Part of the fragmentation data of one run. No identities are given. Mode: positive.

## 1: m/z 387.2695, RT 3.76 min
+++ (over 50%): 205.1316. ++ (15 to 50%): 178.1203	206.1338. + (up to 15%): 223.1424	255.1156	310.0241	317.0694	321.0818	337.1399	367.1162	385.2152.

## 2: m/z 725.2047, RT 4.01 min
+++ (over 50%): 374.1008. ++ (15 to 50%): 159.0409	237.0380	375.1022. + (up to 15%): 137.0594	160.0474	222.0163	223.0191	238.0445	239.0483	240.0329	369.1800	376.1017	377.1126	377.6609	392.1085	412.2821	725.2128.

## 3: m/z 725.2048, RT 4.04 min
+++ (over 50%): 374.0998. ++ (15 to 50%): 159.0402	222.0152	237.0393	375.1015. + (up to 15%): 100.9949	137.0618	223.0217	238.0466	255.0545	376.1034	377.1922	412.2854	413.2875	434.1746	449.3058	466.3218	628.3640.

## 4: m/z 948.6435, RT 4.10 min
+++ (over 50%): 412.2824	488.2985. ++ (15 to 50%): 413.2942	430.2930	466.3201	489.3127	931.6317. + (up to 15%): 319.2384	337.2512	338.2718	448.3000	467.3206	479.0934	483.3439	505.2704	718.9565	932.6320	948.6358.

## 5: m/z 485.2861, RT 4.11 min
+++ (over 50%): 337.2540	412.2835	413.2739	430.2932	466.3134	485.2902. ++ (15 to 50%): 169.1001	213.1654	227.1496	295.2366	319.2407	338.2548	431.2948	448.3080	467.3177	470.2880	474.2673	476.7910.

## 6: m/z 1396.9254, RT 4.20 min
+++ (over 50%): 430.2932	448.3065	466.3156	931.6248	932.6292. ++ (15 to 50%): 412.2846	413.2861	431.3004	449.3119	467.3200	933.6323. + (up to 15%): 414.2870	432.2975	450.3039	468.3213	488.2898	934.6303	1396.9445.

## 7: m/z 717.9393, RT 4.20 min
+++ (over 50%): 412.2811	466.3126	504.2620	505.2686. ++ (15 to 50%): 337.2520	338.2574	413.2865	430.2933	431.3081	448.3000	488.2964	522.2682	717.9432. + (up to 15%): 320.2481	449.3115	467.3193	485.2834	506.2726.

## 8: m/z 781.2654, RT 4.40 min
+++ (over 50%): 402.1313. ++ (15 to 50%): 173.0572	222.0154	251.0551	403.1312. + (up to 15%): 123.8805	224.0326	231.0918	252.0617	253.0653	311.1981	354.9408	401.2016	404.1366	420.1426	538.5576	668.1865	781.2657.

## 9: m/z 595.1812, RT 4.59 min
+++ (over 50%): 534.1526	535.1592. ++ (15 to 50%): 121.0255	490.1640	505.1593	506.1656	518.1611	519.1638	533.1423	545.1469	593.1628	595.1845. + (up to 15%): 137.0587	431.1361	458.1221	517.1462	536.1656	577.1783.

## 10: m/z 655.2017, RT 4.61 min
+++ (over 50%): 137.0594	431.1353	519.1525	623.1795. ++ (15 to 50%): 274.0871	312.0625	388.1182	389.1249	390.1322	403.1449	404.1439	417.1230	432.1404	445.1143	460.1389	475.1465	531.1439	655.2021.

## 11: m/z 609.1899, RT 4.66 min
+++ (over 50%): 472.1375	473.1490. ++ (15 to 50%): 137.0598	385.1352	389.1326	401.1258	413.1275	417.1198	429.1230	441.1230	442.1288	457.1126	474.1514	549.1748	577.1765	578.1818. + (up to 15%): 471.1366	579.1847.

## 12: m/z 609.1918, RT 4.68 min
+++ (over 50%): 137.0589	413.1305	429.1244	441.1231	472.1429	473.1487. ++ (15 to 50%): 160.0739	385.1349	389.1264	414.1307	444.1453	457.1156	471.1347	474.1561	490.1684	506.1634	534.1550	577.1736.

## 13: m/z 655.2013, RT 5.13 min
+++ (over 50%): 137.0587	388.1177	403.1420	431.1399	623.1804. ++ (15 to 50%): 312.0662	389.1243	404.1449	416.1234	417.1244	432.1446	475.1387	503.1397	505.1531	519.1545	591.1536	624.1834	655.2109.

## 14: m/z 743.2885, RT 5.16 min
+++ (over 50%): 151.0745	593.2303. ++ (15 to 50%): 123.0427	389.1268	594.2336	697.2542. + (up to 15%): 152.0781	202.0838	390.1216	417.1203	445.1551	446.1599	462.1567	473.1432	491.1920	519.1792	698.2661	743.2984.

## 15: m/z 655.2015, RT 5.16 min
+++ (over 50%): 623.1833	624.1854. ++ (15 to 50%): 137.0595	418.1291	431.1422	475.1397	503.1343	504.1434	519.1548	531.1370	563.1619	625.1876	655.2094. + (up to 15%): 312.0620	357.1285	403.1451	459.1463	564.1592.

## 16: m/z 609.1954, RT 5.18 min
+++ (over 50%): 473.1501. ++ (15 to 50%): 137.0601	401.1267	413.1293	441.1230	442.1258	471.1317	472.1416	474.1509	549.1756	577.1731. + (up to 15%): 160.0757	385.1317	414.1304	429.1219	490.1621	545.1481	578.1790.

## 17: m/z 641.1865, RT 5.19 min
+++ (over 50%): 623.1815. ++ (15 to 50%): 137.0607	476.1434	563.1562	565.1707	591.1572	609.1709	624.1832. + (up to 15%): 417.1281	429.1299	459.1289	488.1601	503.1441	536.1765	607.1935	610.1795	638.2347	639.2218.

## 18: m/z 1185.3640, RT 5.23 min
+++ (over 50%): 549.1778	577.1756. ++ (15 to 50%): 545.1501	546.1508	550.1825	578.1802. + (up to 15%): 490.1681	517.1590	518.1593	519.1703	521.1816	534.1518	535.1542	547.1514	551.1855	579.1707	580.1533	609.2052.

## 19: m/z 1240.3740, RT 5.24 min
+++ (over 50%): 494.1232	631.1835. ++ (15 to 50%): 479.0972	495.1269	632.1879. + (up to 15%): 471.1151	472.1398	473.1429	475.1599	480.1034	496.1302	497.1323	547.1658	549.1811	577.1798	578.1812	599.1593	633.1839.

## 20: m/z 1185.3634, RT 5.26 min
+++ (over 50%): 577.1753. ++ (15 to 50%): 545.1505	546.1542	549.1797	550.1793	578.1810. + (up to 15%): 304.1098	403.1379	441.1318	472.1481	490.1644	517.1611	518.1797	519.1628	521.1790	522.1821	579.1732	580.1631.

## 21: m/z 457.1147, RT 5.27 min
+++ (over 50%): 401.1303	457.1161. ++ (15 to 50%): 144.0444	314.0791	346.1181	372.1250	373.1300	384.1241	402.1277	429.1214	430.1177. + (up to 15%): 356.1280	374.1139	374.1439	411.1301	413.1191	428.1138	455.3795.

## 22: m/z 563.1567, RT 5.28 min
+++ (over 50%): 563.1595. ++ (15 to 50%): 535.1652. + (up to 15%): 293.1058	317.1061	361.1503	385.1404	397.1302	413.1124	416.1135	418.1346	419.1304	424.1200	478.1760	482.2656	490.1594	507.1700	519.1725	521.7114.

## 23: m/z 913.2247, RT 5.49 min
+++ (over 50%): 457.1164. ++ (15 to 50%): 429.1234	458.1210. + (up to 15%): 309.1330	312.0565	314.0793	372.1185	373.1287	374.1340	401.1299	428.1103	430.1254	431.1248	439.1209	456.1053	459.1260	678.2175.

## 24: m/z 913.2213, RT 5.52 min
+++ (over 50%): 457.1177. ++ (15 to 50%): 458.1227. + (up to 15%): 313.0692	373.1273	374.1424	383.1162	401.1272	402.1247	429.1210	430.1278	456.1116	459.1261	467.1279	599.5625	677.1770.

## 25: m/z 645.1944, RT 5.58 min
+++ (over 50%): 312.0631. ++ (15 to 50%): 313.0652	645.1979. + (up to 15%): 137.0559	171.0215	327.0830	330.0740	340.0904	341.0984	389.1265	417.1258	431.1371	441.1203	474.1319	523.1325	579.1053	585.1539	613.1298.

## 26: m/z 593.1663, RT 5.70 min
+++ (over 50%): 593.1685. ++ (15 to 50%): 415.0992	477.1596	478.1645	505.1532	534.1555	535.1590	546.1506	591.1891. + (up to 15%): 335.1469	385.1304	429.1279	479.1729	506.1548	517.1500	533.1525	536.1624	564.2010.

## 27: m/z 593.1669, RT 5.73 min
+++ (over 50%): 593.1713. ++ (15 to 50%): 477.1582	478.1661	506.1613	533.1509	534.1569	535.1616	591.1926. + (up to 15%): 360.1178	413.1257	415.1177	479.1646	489.1539	505.1530	519.1650	536.1706	546.1660	564.2050.

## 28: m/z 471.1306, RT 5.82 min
+++ (over 50%): 400.1200	471.1336. ++ (15 to 50%): 236.1453	371.1155	372.1266	399.1159	401.1290	411.1097	427.1064	428.1130	429.1158	429.1583	456.1117. + (up to 15%): 237.1537	383.1212	396.1216	412.1216	439.1127.

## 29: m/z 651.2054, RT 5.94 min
+++ (over 50%): 519.1545. ++ (15 to 50%): 137.0594	388.1140	403.1389	431.1360	520.1578	623.1785. + (up to 15%): 121.0280	375.1252	404.1219	405.1217	416.1117	417.1235	419.1312	429.1102	459.1288	491.1605	534.1556.

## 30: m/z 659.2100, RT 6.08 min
+++ (over 50%): 312.0619	659.2145. ++ (15 to 50%): 479.1057	480.1050	520.1551	657.1023. + (up to 15%): 137.0611	313.0636	407.3263	417.1188	419.1313	507.1413	507.9119	508.1329	509.1482	535.2209	546.1486	565.0637.

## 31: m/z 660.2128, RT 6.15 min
+++ (over 50%): 312.0631. ++ (15 to 50%): 479.1028	660.2200. + (up to 15%): 137.0561	313.0689	340.0906	341.1028	375.1426	404.1429	418.1204	433.1519	442.9206	461.2640	480.1010	520.1606	521.1582	522.1683	658.3801.

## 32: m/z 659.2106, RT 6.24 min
+++ (over 50%): 312.0628. ++ (15 to 50%): 313.0658	659.2131. + (up to 15%): 314.0687	340.0911	341.1016	342.1082	479.0962.

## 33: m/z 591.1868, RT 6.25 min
+++ (over 50%): 534.1562	591.1904. ++ (15 to 50%): 535.1592. + (up to 15%): 274.0853	398.1372	413.1264	490.1695	506.1619	507.1667	517.1533	518.1573	519.1686	533.1422	536.1688	546.1519	547.1642	563.1541	563.1953.

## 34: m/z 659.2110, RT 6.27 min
+++ (over 50%): 312.0634. ++ (15 to 50%): 313.0652	659.2155. + (up to 15%): 314.0694	330.0753	340.0947	341.1000	479.1013.

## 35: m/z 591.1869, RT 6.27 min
+++ (over 50%): 591.1907. ++ (15 to 50%): 534.1552	535.1603. + (up to 15%): 362.1155	385.1391	399.1090	490.1613	491.1949	507.1695	508.1725	517.1538	536.1609	537.1631	545.1482	546.1600	547.1570	563.1938	564.1998.

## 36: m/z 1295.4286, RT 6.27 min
+++ (over 50%): 312.0620	659.2159. ++ (15 to 50%): 340.0925	341.1028	660.2223	661.2124	1295.4456. + (up to 15%): 313.0664	318.0980	319.1030	342.1076	428.7750	479.1229	487.1695	519.1725	838.7469.

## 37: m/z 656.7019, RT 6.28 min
+++ (over 50%): 312.0625. ++ (15 to 50%): 313.0662. + (up to 15%): 137.0588	314.0690	330.0747	340.0940	341.0944	431.1363	432.1424	519.1556	520.1545.

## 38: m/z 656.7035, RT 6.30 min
+++ (over 50%): 312.0626. ++ (15 to 50%): 313.0662. + (up to 15%): 137.0598	290.0762	340.0935	341.1027	342.1072	403.1447	431.1398	479.1013	480.1044	519.1519	520.1537	521.1542.

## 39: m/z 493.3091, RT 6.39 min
+++ (over 50%): 493.3134. + (up to 15%): 98.0643	265.0676	359.2420	361.1423	453.2091.

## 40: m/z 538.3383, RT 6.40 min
+++ (over 50%): 538.3427. ++ (15 to 50%): 200.1028	361.0629	470.3247	498.4962	507.5013.

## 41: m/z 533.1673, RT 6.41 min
+++ (over 50%): 147.0826	149.0987	277.2148	339.2791	353.1844	354.1805	395.8246	415.1125	444.6929	458.1171	459.1343	460.5595	531.1494. ++ (15 to 50%): 120.0779	233.1866	416.1249	443.0988.

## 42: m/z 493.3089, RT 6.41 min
+++ (over 50%): 493.3148. + (up to 15%): 175.0270	289.0661	305.0447	361.1347	381.1914	491.0741.

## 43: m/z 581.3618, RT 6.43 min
+++ (over 50%): 581.3650. ++ (15 to 50%): 464.1107. + (up to 15%): 149.0841	153.0907	181.0921	246.1374	277.1585	289.0591	297.9673	299.0979	303.1392	360.0887	362.0614	461.3749	465.1007	466.1129	540.0793	556.2013.

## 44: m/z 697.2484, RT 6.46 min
+++ (over 50%): 151.0760	417.1255	445.1538	547.1860	697.2481. ++ (15 to 50%): 123.0434	274.0857	299.1136	313.1081	361.1291	388.1229	389.1276	390.1313	418.1288	446.1593	473.1474	651.2065. + (up to 15%): 284.1038.

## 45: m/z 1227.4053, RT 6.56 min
+++ (over 50%): 591.1907. ++ (15 to 50%): 534.1530	545.1462	563.1963	564.1972	592.1943. + (up to 15%): 489.2132	491.1665	493.1802	506.1659	519.1553	535.1640	536.1729	546.1613	547.1614	566.2106	593.1882	1012.2777.

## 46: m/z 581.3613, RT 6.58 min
+++ (over 50%): 581.3659. + (up to 15%): 170.0919	281.1593	331.1647	524.7272	578.3835	579.1705	579.3453.

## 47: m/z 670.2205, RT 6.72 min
+++ (over 50%): 137.0600	533.1711. ++ (15 to 50%): 388.1184	390.1353	417.1248	431.1349	445.1510	446.1563	534.1721. + (up to 15%): 121.0298	138.0626	274.0874	389.1292	400.1295	416.1303	418.1212	473.1430	623.1745.

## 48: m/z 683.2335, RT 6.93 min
+++ (over 50%): 533.1704	547.1841. ++ (15 to 50%): 137.0596	151.0755	417.1225	445.1537	534.1732	548.1879. + (up to 15%): 123.0436	389.1281	390.1278	416.1134	418.1241	446.1598	473.1454	535.1781	637.1995	683.2427.

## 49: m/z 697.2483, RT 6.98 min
+++ (over 50%): 651.2130. ++ (15 to 50%): 151.0758	417.1251	446.1730	547.1849	548.1863	652.2146. + (up to 15%): 123.0448	355.1055	429.1220	433.1486	445.1511	473.1435	475.1438	503.1430	549.1820	550.1513	695.1798.

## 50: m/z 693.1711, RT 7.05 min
+++ (over 50%): 312.0639. ++ (15 to 50%): 123.0426	313.0690	346.0211	348.0247	417.1208	417.1582	547.1846	693.1785. + (up to 15%): 285.0771	389.1269	445.1551	446.1589	500.1697	501.1428	548.1920	645.1917	651.2054.

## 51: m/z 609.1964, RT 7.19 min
+++ (over 50%): 534.1569	609.2031. ++ (15 to 50%): 518.1608	535.1628	549.1808	550.1838. + (up to 15%): 414.1232	490.1693	506.1538	517.1541	519.1580	535.2453	536.1605	537.1624	545.1486	546.1555	577.1749	607.4175.

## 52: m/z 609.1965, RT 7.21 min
+++ (over 50%): 534.1577	535.1630	609.2020. ++ (15 to 50%): 490.1643	546.1543	549.1796. + (up to 15%): 294.3358	360.0812	477.1472	489.1513	491.1659	506.1697	518.1629	519.1685	536.1688	547.1577	550.1832	577.1735.

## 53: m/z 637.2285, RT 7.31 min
+++ (over 50%): 534.1591	535.1629	637.2318. ++ (15 to 50%): 507.1678. + (up to 15%): 234.0898	417.1190	429.1184	489.1614	490.1670	491.1750	508.1797	517.1545	518.1577	519.1688	536.1691	546.1547	563.1618	591.1936.

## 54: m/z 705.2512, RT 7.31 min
+++ (over 50%): 659.2169	660.2177. ++ (15 to 50%): 631.1827	632.1863	661.2247. + (up to 15%): 171.0199	444.0730	467.1407	533.1862	584.1205	585.1600	586.1899	613.1915	614.1791	630.1763	656.6956	662.2205	703.4210.

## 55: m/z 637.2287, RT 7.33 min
+++ (over 50%): 534.1579	535.1649	637.2325. ++ (15 to 50%): 507.1670	536.1666. + (up to 15%): 234.0903	413.1290	429.1230	458.1615	487.1683	508.1729	517.1519	545.1495	546.1572	563.1586	563.1932	591.1904	592.1882.

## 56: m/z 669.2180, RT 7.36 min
+++ (over 50%): 137.0602	417.1212	533.1702. ++ (15 to 50%): 389.1260	418.1255	445.1539	521.1292	534.1735. + (up to 15%): 313.1078	339.1102	416.1155	446.1553	473.1513	520.1156	522.1285	531.1384	535.1746	669.2216.

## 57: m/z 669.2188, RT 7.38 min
+++ (over 50%): 137.0597	417.1218	533.1697. ++ (15 to 50%): 389.1261	418.1279	445.1508	534.1735	669.2202. + (up to 15%): 121.0271	138.0595	274.0836	315.0837	388.1236	416.1166	446.1597	473.1472	521.1201	535.1827.

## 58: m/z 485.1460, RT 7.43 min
+++ (over 50%): 485.1469. ++ (15 to 50%): 372.1272	373.1323	399.1088	400.1203	401.1252	427.1060	428.1116	456.1086	457.1142. + (up to 15%): 79.9831	314.0870	343.1184	358.1183	384.1228	411.1140	429.1211	439.0984.

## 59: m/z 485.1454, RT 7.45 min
+++ (over 50%): 485.1503. ++ (15 to 50%): 372.1245	373.1338	399.1112	401.1277	427.1103	428.1137	457.1179. + (up to 15%): 311.0788	314.0812	371.1202	400.1208	411.1227	412.1196	429.1230	430.1203	456.1193	458.1188.

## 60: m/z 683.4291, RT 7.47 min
+++ (over 50%): 683.4318. ++ (15 to 50%): 151.0728	417.1207	417.1521	445.1570	533.1741	547.1846. + (up to 15%): 123.0435	137.0617	274.0792	316.0657	388.1226	389.1253	390.1290	400.1241	418.1240	534.1749	548.1819.

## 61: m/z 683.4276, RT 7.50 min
+++ (over 50%): 683.4329. ++ (15 to 50%): 547.1885. + (up to 15%): 66.9027	132.0464	151.0737	323.1160	349.2947	373.1184	389.1282	416.1162	417.0999	418.1219	419.1296	445.1492	477.5128	533.1728	534.1762	548.1890.

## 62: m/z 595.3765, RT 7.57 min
+++ (over 50%): 595.3823. + (up to 15%): 123.1175	143.0836	150.0557	170.0343	215.0935	230.1098	314.9036	319.2226	331.1858	347.1653	425.3690	426.3726	509.2706	521.1348	523.2907	524.0894	536.1606.

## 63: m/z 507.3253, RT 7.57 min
+++ (over 50%): 507.3296. + (up to 15%): 142.0587	155.0708	171.0621	177.1779	200.1044	230.1134	249.0794	256.1144	261.1497	305.0656	318.0576	337.0630	369.0508	381.1818	421.2166	429.7313	460.4702.

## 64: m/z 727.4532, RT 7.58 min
+++ (over 50%): 727.4598. + (up to 15%): 171.0232	233.0856	312.0580	346.0241	381.1724	493.1229	547.1899	553.1339	565.0992	661.0721	669.2081	685.1660	686.1823	723.5178.

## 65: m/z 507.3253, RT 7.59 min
+++ (over 50%): 507.3278. + (up to 15%): 126.0683	142.0587	155.0683	200.1034	243.1239	259.3273	260.1190	263.0436	277.0561	287.1445	291.0424	335.0468	381.1930	400.1251	421.2217	435.2436	467.3282.

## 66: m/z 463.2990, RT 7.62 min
+++ (over 50%): 463.3024. + (up to 15%): 111.0450	112.0471	127.0370	151.0737	156.0749	186.0888	199.0909	202.9641	243.1201	297.0551	337.1656	338.1720	377.1915	460.3911	461.2817	461.4095.

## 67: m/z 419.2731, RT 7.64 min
+++ (over 50%): 419.2777. + (up to 15%): 142.0576	155.0695	292.1587	293.1334	347.1876	380.0933	381.1063	400.6789.

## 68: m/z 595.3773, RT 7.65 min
+++ (over 50%): 595.3805. + (up to 15%): 170.0947	171.0675	182.0584	199.0918	243.1341	271.1508	301.1399	319.1032	319.2178	355.2295	390.1258	509.2684	593.1761.

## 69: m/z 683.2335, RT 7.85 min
+++ (over 50%): 137.0591	547.1841. ++ (15 to 50%): 389.1269	416.1136	417.1216	445.1537	548.1874. + (up to 15%): 274.0830	372.1230	388.1197	390.1298	418.1235	419.1280	446.1579	455.0968	473.1455	549.1927	683.2321.

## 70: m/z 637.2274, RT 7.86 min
+++ (over 50%): 637.2316. ++ (15 to 50%): 534.1565	535.1619. + (up to 15%): 260.1057	361.1367	390.1171	479.1746	490.1679	491.1732	507.1671	508.1714	517.1541	536.1733	537.1713	546.1539	563.1561	563.2078	591.1944.

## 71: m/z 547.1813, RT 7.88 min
+++ (over 50%): 186.0851	247.2045	396.1182	403.2322	472.1589	488.1516	489.1602	490.1538	500.1547	517.1472	529.3714	530.3839	545.1526. ++ (15 to 50%): 121.0644	133.0857	342.2380	425.2098	518.1661.

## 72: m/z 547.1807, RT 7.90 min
+++ (over 50%): 247.2058	545.1462. ++ (15 to 50%): 133.0859	240.1392	265.0790	291.2352	307.0616	403.2412	424.1220	472.1569	488.1576	490.1740	516.1381	517.1508	518.1556	528.1501	529.3723	535.3411.

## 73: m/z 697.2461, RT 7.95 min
+++ (over 50%): 417.1214	547.1857. ++ (15 to 50%): 123.0450	151.0742	389.1262	416.1122	418.1307	445.1530	446.1624	473.1484	548.1862	549.1878. + (up to 15%): 375.2490	390.1313	433.1120	443.0998	463.1658	466.1002.

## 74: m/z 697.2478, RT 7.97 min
+++ (over 50%): 547.1838. ++ (15 to 50%): 123.0434	151.0732	389.1288	416.1124	417.1234	417.1606	418.1284	444.1080	445.1523	473.1497	548.1873. + (up to 15%): 132.0434	274.0831	433.1216	446.1588	549.1982	697.2487.

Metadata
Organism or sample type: Cyanobacteria
MS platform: maXis
Preparation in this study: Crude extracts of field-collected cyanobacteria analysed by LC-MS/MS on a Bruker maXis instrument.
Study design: A crude extract library of field-collected marine cyanobacteria from Panama and the Red Sea, profiled by LC-MS/MS for natural product discovery. Each run is a different field collection, with no designed comparison between groups.
Run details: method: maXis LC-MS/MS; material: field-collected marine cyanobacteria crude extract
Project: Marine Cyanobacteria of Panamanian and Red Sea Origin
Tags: cyanobacteria
